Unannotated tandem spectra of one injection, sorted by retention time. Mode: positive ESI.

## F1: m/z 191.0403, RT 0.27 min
191.040 / 100,
173.030 / 20,
62.982 / 4

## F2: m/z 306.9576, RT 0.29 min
191.040 / 100,
191.077 / 30,
80.948 / 24,
132.003 / 10,
219.945 / 8,
187.973 / 7,
173.030 / 4

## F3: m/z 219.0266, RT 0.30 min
159.051 / 100,
82.945 / 71,
177.061 / 47,
90.977 / 23,
62.982 / 18,
86.993 / 12,
85.029 / 8,
80.948 / 7,
116.986 / 5,
98.976 / 5,
202.058 / 5,
98.919 / 4,
139.177 / 3,
94.021 / 3,
153.887 / 3,
175.851 / 3,
146.068 / 2

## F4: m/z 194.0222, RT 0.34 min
194.022 / 100,
135.044 / 39,
58.066 / 10,
168.950 / 5,
73.887 / 5

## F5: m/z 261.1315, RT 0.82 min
261.131 / 100,
86.097 / 12,
132.102 / 10,
237.909 / 7,
209.037 / 5,
84.960 / 5

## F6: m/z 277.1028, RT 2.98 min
277.103 / 100,
230.956 / 21,
212.947 / 16,
209.041 / 7,
84.960 / 7,
191.031 / 6,
149.055 / 6,
87.969 / 4,
79.957 / 4

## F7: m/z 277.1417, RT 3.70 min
277.141 / 100,
230.957 / 48,
212.946 / 40,
84.960 / 30,
87.065 / 6

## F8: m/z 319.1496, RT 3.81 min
319.149 / 100,
251.087 / 33,
233.076 / 16,
215.066 / 5,
223.092 / 5,
249.092 / 3,
224.941 / 2,
206.928 / 2,
317.151 / 2,
299.144 / 1,
257.897 / 1,
137.181 / 1,
137.081 / 1,
61.015 / 1,
52.972 / 1

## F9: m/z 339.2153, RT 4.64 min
339.215 / 100,
309.676 / 7,
197.888 / 7,
299.259 / 6,
76.931 / 6

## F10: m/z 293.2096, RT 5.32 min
293.208 / 100,
101.012 / 8,
127.092 / 8,
78.032 / 6

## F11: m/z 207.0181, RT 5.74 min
115.964 / 100,
133.975 / 44,
184.002 / 21,
165.991 / 8,
116.972 / 5,
156.991 / 5

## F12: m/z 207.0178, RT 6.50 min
115.964 / 100,
133.975 / 43,
184.002 / 18,
165.991 / 8,
116.972 / 5,
156.991 / 5

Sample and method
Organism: Homo sapiens
MS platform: Q Exactive
This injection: time: 14 days before diet; material: blood serum; clinical group: rheumatoid arthritis; treatment: Rox diet
Project: Pilot Data - Human Rheumatoid arthritis
